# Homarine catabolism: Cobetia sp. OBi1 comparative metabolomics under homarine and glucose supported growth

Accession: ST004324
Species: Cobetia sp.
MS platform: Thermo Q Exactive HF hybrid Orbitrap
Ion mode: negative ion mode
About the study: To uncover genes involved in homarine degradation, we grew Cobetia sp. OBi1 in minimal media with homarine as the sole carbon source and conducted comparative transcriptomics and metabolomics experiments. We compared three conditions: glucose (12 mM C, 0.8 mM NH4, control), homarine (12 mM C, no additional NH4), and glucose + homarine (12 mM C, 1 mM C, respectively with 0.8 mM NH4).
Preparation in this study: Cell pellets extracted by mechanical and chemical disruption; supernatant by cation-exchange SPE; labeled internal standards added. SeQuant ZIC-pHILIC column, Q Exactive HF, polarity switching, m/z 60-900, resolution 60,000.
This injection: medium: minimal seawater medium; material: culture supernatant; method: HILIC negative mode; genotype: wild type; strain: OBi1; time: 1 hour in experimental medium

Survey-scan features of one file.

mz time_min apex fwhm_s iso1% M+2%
164.035 2.05 1.6e5 13 - -
166.050 2.05 9.8e4 5 - -
72.992 2.05 9.1e4 23 - -
136.051 2.07 1.4e5 5 - -
248.582 2.07 1.3e5 10 - -
112.039 2.07 1.2e5 11 - -
169.098 2.07 1.2e5 43 - -
283.630 2.07 8.8e4 10 - -
153.981 2.07 8.4e4 5 - -
139.937 2.07 8.0e4 7 - -
151.039 2.08 4.8e5 7 - -
229.026 2.08 3.4e5 8 - -
250.011 2.08 2.9e5 9 - -
240.031 2.08 2.3e5 14 - -
222.008 2.08 1.7e5 5 - -
225.031 2.08 1.3e5 8 - -
136.016 2.08 1.3e5 5 - -
150.001 2.08 1.2e5 5 - -
97.028 2.08 9.5e4 5 - -
228.030 2.10 1.5e5 5 - -
196.040 2.10 1.2e5 12 - -
186.030 2.10 1.1e5 12 - -
254.021 2.10 1.1e5 6 - -
168.050 2.10 8.5e4 15 - -
340.204 2.10 6.8e4 10 - -
107.043 2.11 2.7e5 19 - -
204.017 2.11 1.6e5 5 - -
63.961 2.11 8.9e4 12 - -
238.089 2.11 8.1e4 9 - -
185.081 2.13 3.9e5 16 - -
115.003 2.13 1.6e5 24 - -
147.057 2.13 7.1e4 7 - -
105.045 2.14 2.9e5 11 - -
163.062 2.14 2.9e5 8 - -
118.040 2.14 2.9e5 12 - -
131.036 2.14 2.7e5 14 - -
90.009 2.14 1.9e5 6 - -
96.056 2.14 1.5e5 8 - -
144.056 2.14 1.3e5 7 - -
93.008 2.14 1.2e5 6 - -
